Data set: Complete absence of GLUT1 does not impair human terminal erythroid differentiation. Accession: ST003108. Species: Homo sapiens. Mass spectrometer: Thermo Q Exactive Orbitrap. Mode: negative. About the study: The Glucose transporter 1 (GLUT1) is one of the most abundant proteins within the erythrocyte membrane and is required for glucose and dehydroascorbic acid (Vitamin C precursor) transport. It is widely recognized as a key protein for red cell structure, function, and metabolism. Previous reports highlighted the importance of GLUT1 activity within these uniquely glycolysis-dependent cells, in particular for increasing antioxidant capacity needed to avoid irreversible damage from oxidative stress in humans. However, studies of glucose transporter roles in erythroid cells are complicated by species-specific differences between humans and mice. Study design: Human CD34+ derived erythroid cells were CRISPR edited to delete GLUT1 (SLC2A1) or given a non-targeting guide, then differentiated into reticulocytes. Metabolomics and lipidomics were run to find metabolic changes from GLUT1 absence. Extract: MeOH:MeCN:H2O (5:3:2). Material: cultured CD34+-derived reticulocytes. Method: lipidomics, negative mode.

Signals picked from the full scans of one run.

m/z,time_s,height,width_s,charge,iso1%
235.9687,122,2.1e4,13,-,-
481.2573,122,3.0e4,5,-,-
420.2425,122,2.1e4,3,-,-
388.1554,122,1.6e4,2,-,-
317.2119,122,1.4e4,3,-,-
347.2228,123,8.0e4,2,-,-
623.1642,123,3.1e4,3,-,-
625.1616,123,1.8e4,2,-,-
815.1788,123,1.3e4,5,-,-
298.1563,123,1.3e4,4,-,-
231.1429,123,1.2e4,4,-,-
408.1428,123,2.9e4,3,-,-
299.2227,123,2.5e4,17,-,-
457.1906,123,2.3e4,2,-,-
544.3043,123,1.6e4,4,-,-
181.0862,123,1.2e4,5,-,-
148.0505,123,1.1e4,4,-,-
429.3333,124,8.3e4,3,-,-
555.2729,124,6.5e4,5,1,29
407.2654,124,2.0e4,4,-,-
223.0195,124,1.2e4,6,-,-
359.0149,124,1.1e4,4,-,-
182.1178,124,9.2e3,3,-,-
495.3692,124,5.5e4,2,-,-
429.3007,124,4.6e4,3,-,-
306.0766,124,4.5e4,3,-,-
513.2859,124,4.0e4,2,-,-
595.2893,124,3.9e4,2,-,-
632.1726,124,2.5e4,29,1,45
421.2265,125,9.9e4,3,-,-
337.1845,125,5.3e4,7,-,-
321.2436,125,5.1e4,6,-,-
352.1160,125,3.6e4,4,-,-
375.2906,125,2.5e4,2,-,-
368.1113,125,2.3e4,3,-,-
548.2627,125,2.0e4,3,-,-
237.1129,125,1.4e4,4,-,-
817.1563,125,1.1e4,11,-,-
611.0370,125,6.9e4,2,-,-
323.1898,125,3.6e4,3,-,-
